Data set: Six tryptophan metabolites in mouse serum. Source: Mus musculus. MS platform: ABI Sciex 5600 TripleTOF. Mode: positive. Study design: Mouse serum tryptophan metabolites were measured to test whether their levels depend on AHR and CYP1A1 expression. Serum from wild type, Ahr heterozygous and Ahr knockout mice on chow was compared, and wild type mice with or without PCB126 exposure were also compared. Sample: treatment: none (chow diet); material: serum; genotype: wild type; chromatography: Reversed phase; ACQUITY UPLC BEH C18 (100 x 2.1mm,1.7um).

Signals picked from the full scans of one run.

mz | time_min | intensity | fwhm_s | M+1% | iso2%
197.1167 | 6.61 | 4.1e3 | 8 | - | -
377.2145 | 6.65 | 2.8e3 | 13 | 19 | -
219.1226 | 6.78 | 3.6e3 | 8 | - | -
241.1040 | 6.82 | 5.7e4 | 8 | 14 | -
313.0608 | 6.82 | 3.7e3 | 8 | - | -
223.0935 | 6.95 | 5.2e3 | 8 | - | -
299.1459 | 6.99 | 4.0e3 | 10 | - | -
54.0084 | 7.04 | 7.1e3 | 344 | - | -
441.1156 | 7.21 | 2.3e3 | 10 | - | -
211.0940 | 7.47 | 6.9e4 | 8 | 10 | -
171.1013 | 7.47 | 6.1e4 | 8 | - | -
125.0958 | 7.47 | 4.4e4 | 8 | - | -
431.1353 | 7.47 | 2.8e4 | 8 | - | -
153.0907 | 7.47 | 7.0e3 | 8 | - | -
135.0803 | 7.47 | 4.0e3 | 8 | - | -
283.0509 | 7.51 | 3.6e3 | 13 | - | -
313.1628 | 7.60 | 2.2e4 | 8 | 17 | -
311.1474 | 7.60 | 5.3e3 | 10 | - | -
195.0994 | 7.60 | 4.9e3 | 10 | - | -
273.1709 | 7.60 | 4.7e3 | 13 | - | -
277.1031 | 7.60 | 3.6e3 | 18 | - | -
271.1545 | 7.64 | 2.9e3 | 13 | - | -
255.1206 | 7.69 | 9.6e4 | 13 | 13 | -
215.1281 | 7.69 | 4.7e4 | 16 | 13 | -
233.1389 | 7.69 | 2.2e4 | 10 | 13 | -
518.1814 | 7.69 | 1.7e4 | 8 | - | -
509.2340 | 7.69 | 1.6e4 | 10 | - | -
487.2512 | 7.69 | 7.9e3 | 13 | - | -
327.0768 | 7.69 | 4.6e3 | 10 | - | -
503.2164 | 7.69 | 4.2e3 | 10 | - | -
278.1967 | 7.69 | 3.0e3 | 10 | - | -
521.1882 | 7.69 | 2.9e3 | 13 | - | -
435.2571 | 7.73 | 2.3e3 | 13 | 18 | -
269.1363 | 7.73 | 2.3e3 | 10 | - | -
313.1625 | 7.81 | 2.8e4 | 8 | 18 | -
273.1697 | 7.81 | 1.6e4 | 8 | - | -
255.1586 | 7.81 | 4.0e3 | 8 | - | -
344.0926 | 7.81 | 2.6e3 | 16 | 31 | -
977.2445 | 7.90 | 3.0e4 | 10 | 67 | -
977.4948 | 7.90 | 2.7e4 | 8 | - | -
